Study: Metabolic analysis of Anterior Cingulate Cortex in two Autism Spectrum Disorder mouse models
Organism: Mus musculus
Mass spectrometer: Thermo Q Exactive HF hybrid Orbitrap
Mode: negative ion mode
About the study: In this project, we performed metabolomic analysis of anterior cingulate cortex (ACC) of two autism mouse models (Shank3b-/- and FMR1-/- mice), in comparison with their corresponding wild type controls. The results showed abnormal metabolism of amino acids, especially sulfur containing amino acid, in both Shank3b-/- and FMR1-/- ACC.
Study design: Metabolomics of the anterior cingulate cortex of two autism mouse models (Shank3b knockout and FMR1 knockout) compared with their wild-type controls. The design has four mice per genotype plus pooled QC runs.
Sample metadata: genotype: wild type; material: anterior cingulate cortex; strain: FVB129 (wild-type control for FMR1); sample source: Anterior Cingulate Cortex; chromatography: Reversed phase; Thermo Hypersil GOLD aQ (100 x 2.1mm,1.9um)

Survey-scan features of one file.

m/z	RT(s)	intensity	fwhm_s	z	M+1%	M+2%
882.5630	743	3.2e5	3	-	-	-
990.0991	743	3.1e5	6	-	-	-
841.3321	743	3.1e5	4	-	-	-
838.4376	743	2.8e5	5	-	-	-
1055.5387	743	2.8e5	6	-	-	-
1122.0456	743	2.8e5	8	-	-	-
934.7582	743	2.7e5	6	3	110	-
888.4505	743	2.7e5	6	-	-	-
1051.7925	743	2.6e5	5	-	-	-
996.6163	743	2.5e5	3	-	-	-
153.0160	743	2.3e5	54	-	-	-
1055.1628	743	2.1e5	4	2	127	-
937.7595	743	2.1e5	2	2	112	-
935.2032	743	2.0e5	6	-	-	-
230.0546	743	2.0e5	11	-	-	-
764.6638	743	2.0e5	4	-	-	-
156.9451	743	2.0e5	17	-	-	-
1118.3178	743	2.0e5	6	-	-	-
888.4006	743	2.0e5	4	-	-	-
803.9327	743	1.9e5	3	-	-	-
941.2491	743	1.7e5	6	-	-	-
201.9580	743	1.6e5	11	-	-	-
988.9780	743	1.5e5	3	-	-	-
1054.4740	743	1.3e5	3	-	-	-
887.7697	743	1.2e5	4	-	-	-
1050.8524	743	1.1e5	7	-	-	-
257.1764	743	1.0e5	3	-	-	-
422.1199	743	9.5e4	7	-	-	-
236.0413	743	9.3e4	11	-	-	-
173.9552	744	3.7e5	34	-	-	-
993.4485	744	3.7e5	3	-	-	-
1121.9800	744	3.3e5	7	-	-	-
838.5365	744	3.2e5	4	-	-	-
931.8197	744	2.9e5	6	-	-	-
1058.9697	744	2.5e5	7	-	-	-
882.6699	744	2.4e5	5	-	-	-
841.1318	744	2.0e5	6	-	-	-
1051.6060	744	1.9e5	4	-	-	-
1055.7867	744	1.7e5	5	-	-	-
126.9305	744	1.5e5	112	-	-	-
367.1804	744	1.1e5	3	-	-	-
887.5059	744	9.7e4	4	-	-	-
276.0543	744	7.3e5	155	-	-	-
175.0209	744	4.0e5	282	-	-	-
287.2235	744	3.8e5	4	-	-	-
115.9444	744	3.3e5	9	-	-	-
1202.5506	744	1.8e5	3	-	-	-
277.0507	744	5.4e5	142	-	-	-
140.9310	744	2.0e5	218	-	-	-
257.9742	744	1.9e5	33	-	-	-
938.3667	744	1.9e5	7	-	-	-
937.9772	744	1.8e5	2	-	-	-
986.7478	744	1.6e5	3	-	-	-
307.1593	744	1.5e5	5	-	-	-
290.0702	744	1.2e5	26	-	-	-
322.9326	744	1.1e5	9	-	-	-
241.1816	745	3.0e5	4	-	-	-
1056.5993	745	1.3e5	3	-	-	-
234.0430	745	3.5e5	200	-	-	-
1058.9073	745	1.8e5	3	-	-	-
174.9345	745	1.1e5	31	-	-	-
246.9508	745	9.2e4	71	-	-	-
115.9249	746	2.7e5	14	-	-	-
277.1814	746	2.0e5	3	-	-	-
116.9330	746	1.8e5	12	-	-	-
473.2196	747	3.2e5	4	1	28	-
327.1644	747	3.9e5	10	-	-	-
285.2078	748	7.3e5	8	1	18	-
219.1396	748	2.8e5	4	-	-	-
388.2715	748	1.3e5	18	-	-	-
514.2857	748	1.2e5	4	-	-	-
466.0918	749	2.0e5	3	2	48	-
358.2971	750	6.3e5	7	1	23	-
243.1971	750	3.2e5	4	-	-	-
211.1345	750	2.0e5	5	-	-	-
215.1658	750	5.5e5	4	1	14	-
464.3030	751	2.0e5	4	1	37	-
339.1644	751	6.3e5	12	1	18	-
116.9526	751	1.6e5	7	-	-	-
115.9162	751	1.5e5	10	-	-	-
323.1545	751	1.5e5	3	-	-	-
115.8992	752	2.8e5	3	-	-	-
116.9330	752	1.5e5	11	-	-	-
323.2236	752	5.8e5	3	1	19	-
227.1660	752	1.9e5	4	-	-	-
297.2079	753	1.7e5	6	-	-	-
391.2865	753	2.5e5	3	1	27	-
331.2499	753	2.4e5	5	1	19	-
385.1666	753	1.0e5	7	-	-	-
371.2641	753	2.2e5	18	-	-	-
292.2290	754	1.0e5	13	-	-	-
370.2606	754	9.4e5	18	-	-	-
285.1269	754	1.8e5	4	-	-	-
415.2647	754	1.0e5	7	-	-	-
351.2185	755	5.9e5	7	1	21	-
115.9443	755	2.8e5	2	-	-	-
1473.2496	755	1.8e5	4	-	-	-
115.9168	755	1.3e5	5	-	-	-
1473.7520	755	1.3e5	6	-	-	-
160.9740	755	1.0e5	2	-	-	-
